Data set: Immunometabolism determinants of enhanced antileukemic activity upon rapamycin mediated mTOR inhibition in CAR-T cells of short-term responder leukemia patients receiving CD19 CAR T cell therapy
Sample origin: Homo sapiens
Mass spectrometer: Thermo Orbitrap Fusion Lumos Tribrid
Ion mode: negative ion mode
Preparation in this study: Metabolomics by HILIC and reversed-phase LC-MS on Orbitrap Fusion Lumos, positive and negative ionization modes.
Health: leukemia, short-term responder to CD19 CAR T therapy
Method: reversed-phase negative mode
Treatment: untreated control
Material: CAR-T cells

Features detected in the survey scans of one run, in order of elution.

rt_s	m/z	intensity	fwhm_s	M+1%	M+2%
59	782.365	2.2e5	2	-	-
59	687.870	2.2e5	3	-	-
59	816.358	1.9e5	2	-	-
59	580.865	1.9e5	4	-	-
59	764.846	1.7e5	3	-	-
59	763.844	1.7e5	4	-	-
59	941.798	1.7e5	4	-	-
60	815.857	6.0e5	3	-	-
60	820.337	5.3e5	3	-	-
60	854.331	4.4e5	5	66	-
60	883.844	4.2e5	4	-	-
60	951.832	4.2e5	7	-	-
60	805.823	3.6e5	6	-	-
60	789.850	3.6e5	5	-	-
60	917.838	3.4e5	3	-	-
60	771.829	3.3e5	6	-	-
60	956.311	3.2e5	6	-	-
60	823.844	3.2e5	3	-	-
60	1087.807	3.2e5	6	-	-
60	719.859	3.1e5	6	-	-
60	857.837	3.1e5	3	-	-
60	922.318	2.9e5	4	81	-
60	891.831	2.9e5	4	-	-
60	598.854	2.8e5	6	-	-
60	959.818	2.8e5	2	-	-
60	873.810	2.7e5	4	-	-
60	925.824	2.6e5	4	-	-
60	993.813	2.6e5	2	-	-
60	985.824	2.5e5	4	-	-
60	729.851	2.5e5	3	-	-
60	862.317	2.4e5	3	-	-
60	794.329	2.4e5	4	-	-
60	831.832	2.4e5	5	-	-
60	635.854	2.2e5	3	-	-
60	828.323	2.2e5	4	-	-
60	907.803	2.2e5	4	-	-
60	855.833	2.1e5	5	-	-
60	1053.805	2.1e5	5	-	-
60	983.785	1.9e5	2	-	-
60	1024.299	1.8e5	3	-	-
60	899.819	1.8e5	4	-	-
60	888.826	1.8e5	2	-	-
60	923.820	1.7e5	3	-	-
60	512.879	1.6e5	2	-	-
60	896.309	1.6e5	4	-	-
61	1019.819	4.1e5	5	-	-
61	737.836	3.5e5	4	42	-
61	839.816	2.9e5	5	-	-
61	990.306	2.3e5	4	-	-
61	151.071	2.3e5	57	-	-
61	797.837	2.2e5	4	80	-
61	974.828	2.1e5	5	-	-
61	967.806	2.0e5	4	-	-
61	156.975	3.0e5	10	-	-
61	753.853	2.6e5	10	-	-
61	726.377	2.6e5	5	-	-
62	974.160	4.3e5	5	-	-
62	1364.745	3.4e5	4	-	-
62	790.846	3.3e5	7	-	-
62	1311.254	3.2e5	5	-	-
62	1379.240	3.0e5	4	-	-
62	584.867	2.7e5	5	-	-
62	1155.794	2.6e5	6	-	-
62	997.156	2.4e5	5	-	-
62	1201.121	1.9e5	2	-	-
62	358.922	1.8e5	5	-	-
62	378.888	1.5e5	4	-	-
62	1099.305	7.1e5	7	-	-
62	1336.759	6.5e5	6	-	-
62	1133.299	5.9e5	6	95	-
62	1370.748	5.8e5	5	-	-
62	1110.135	5.1e5	5	-	-
62	1201.286	4.3e5	6	83	-
62	1319.422	4.1e5	4	-	-
62	1178.122	3.7e5	5	-	-
62	1297.094	3.1e5	3	-	-
62	1303.268	2.3e5	4	-	-
62	1246.107	1.9e5	4	-	-
63	246.945	6.8e5	8	-	-
63	1138.123	6.6e5	6	-	-
63	1209.274	5.9e5	4	-	-
63	956.820	4.5e5	6	-	-
63	1065.144	4.1e5	4	-	-
63	722.858	3.8e5	7	-	-
63	1070.802	3.8e5	5	-	-
63	1167.293	3.8e5	6	83	-
63	1002.481	3.7e5	5	100	-
63	1404.747	3.6e5	6	-	-
63	448.892	3.6e5	5	-	-
63	1138.790	3.3e5	3	-	-
63	380.904	3.2e5	7	-	-
63	1235.280	3.1e5	4	-	-
63	1412.734	2.9e5	5	-	-
63	516.879	2.8e5	4	-	-
63	1269.274	2.6e5	4	-	-
63	1307.408	2.4e5	4	-	-
63	1042.815	2.1e5	6	-	-
64	1120.784	6.9e5	6	-	-
64	1042.147	6.4e5	5	-	-
64	1378.739	6.3e5	5	-	-
64	1183.446	6.2e5	6	-	-
64	1143.447	5.9e5	5	-	-
64	1070.470	5.4e5	4	-	-
64	1420.721	5.0e5	5	-	-
64	450.908	5.0e5	7	-	-
64	1206.110	5.0e5	4	-	-
64	1019.485	4.9e5	6	-	-
64	1138.456	4.7e5	4	-	-
64	1121.452	4.6e5	4	-	-
64	1155.459	4.6e5	6	-	-
64	1048.140	4.6e5	5	-	-
64	1234.096	4.5e5	4	-	-
64	1098.457	4.4e5	5	-	-
64	1296.758	4.4e5	5	-	-
64	382.920	3.7e5	7	-	-
64	1025.478	3.4e5	5	-	-
64	1042.482	3.3e5	5	-	-
64	1274.096	3.2e5	5	-	-
64	1189.106	3.1e5	6	122	-
64	1172.101	3.0e5	3	-	-
64	1347.409	3.0e5	5	-	-
64	1252.102	2.6e5	3	-	-
64	1149.439	2.3e5	3	278	-
64	1075.460	7.2e5	6	-	-
64	1302.762	7.2e5	6	-	-
64	1352.733	7.2e5	6	52	-
64	1344.746	7.2e5	7	29	-
64	1092.798	7.1e5	6	-	-
64	1188.771	7.0e5	5	-	-
64	1098.122	6.5e5	6	-	-
64	979.485	6.1e5	5	-	-
64	1175.280	6.0e5	7	81	-
64	1318.738	5.7e5	6	76	-
64	631.380	5.7e5	6	55	-
64	1243.267	4.9e5	5	85	-
64	1103.447	4.9e5	4	-	-
64	1256.759	4.7e5	4	-	-
64	1251.435	4.7e5	4	-	-
64	1161.119	4.6e5	4	-	-
64	1093.132	4.6e5	6	-	-
64	1025.145	4.5e5	5	-	-
64	1183.266	4.1e5	6	141	-
64	1211.434	4.1e5	5	-	-
64	1206.443	4.1e5	4	-	-
64	1075.793	4.0e5	4	105	-
64	1035.793	3.9e5	6	-	-
64	1093.465	3.8e5	5	-	-
64	1166.445	3.8e5	5	-	-
64	1279.421	3.7e5	4	-	-
64	1087.472	3.6e5	6	-	-
64	1326.727	3.3e5	4	-	-
64	1345.248	3.3e5	4	-	-
64	1302.084	3.1e5	6	-	-
64	1184.114	3.0e5	4	-	-
64	1126.777	3.0e5	5	-	-
64	844.330	2.7e5	4	-	-
64	998.826	2.6e5	5	-	-
64	1251.254	2.4e5	4	221	-
64	1392.733	1.8e5	4	-	-
65	1081.286	7.0e5	6	102	-
65	1058.121	6.9e5	4	-	-
65	1166.110	6.8e5	4	-	-
65	1047.292	6.7e5	6	128	-
65	518.895	5.8e5	7	-	-
65	1190.752	5.5e5	4	-	-
65	1115.279	5.1e5	6	165	-
65	654.870	4.9e5	7	-	-
65	586.882	4.7e5	7	-	-
65	962.147	4.3e5	4	-	-
65	1228.772	4.2e5	5	-	-
65	1386.726	4.1e5	4	71	-
65	1030.469	4.0e5	7	-	-
65	1143.781	3.9e5	4	-	-
65	1053.132	3.9e5	6	104	-
65	623.894	3.9e5	6	-	-
65	1171.768	3.8e5	2	-	-
65	1126.443	3.6e5	4	-	-
65	934.160	3.6e5	4	-	-
65	1488.708	3.2e5	4	-	-
65	980.152	3.1e5	5	-	-
65	1258.741	3.1e5	6	-	-
65	1055.278	2.8e5	3	-	-
65	692.384	2.7e5	6	-	-
65	1234.431	2.4e5	5	-	-
66	680.846	6.7e5	4	-	-
66	1250.753	6.7e5	6	79	-
66	596.885	5.6e5	6	-	-
66	984.809	5.6e5	4	-	-
66	1149.273	5.3e5	6	119	-
66	673.361	4.8e5	4	-	-
66	1156.760	4.7e5	6	-	-
66	1194.096	4.5e5	4	-	-
66	1126.109	4.4e5	4	-	-
66	1224.747	4.4e5	4	-	-
66	1121.119	4.2e5	6	-	-
66	987.292	4.1e5	4	90	-
66	1217.261	3.8e5	5	127	-
66	1239.422	3.6e5	4	-	-
66	1021.286	2.8e5	3	101	-
66	1232.734	2.7e5	3	-	-
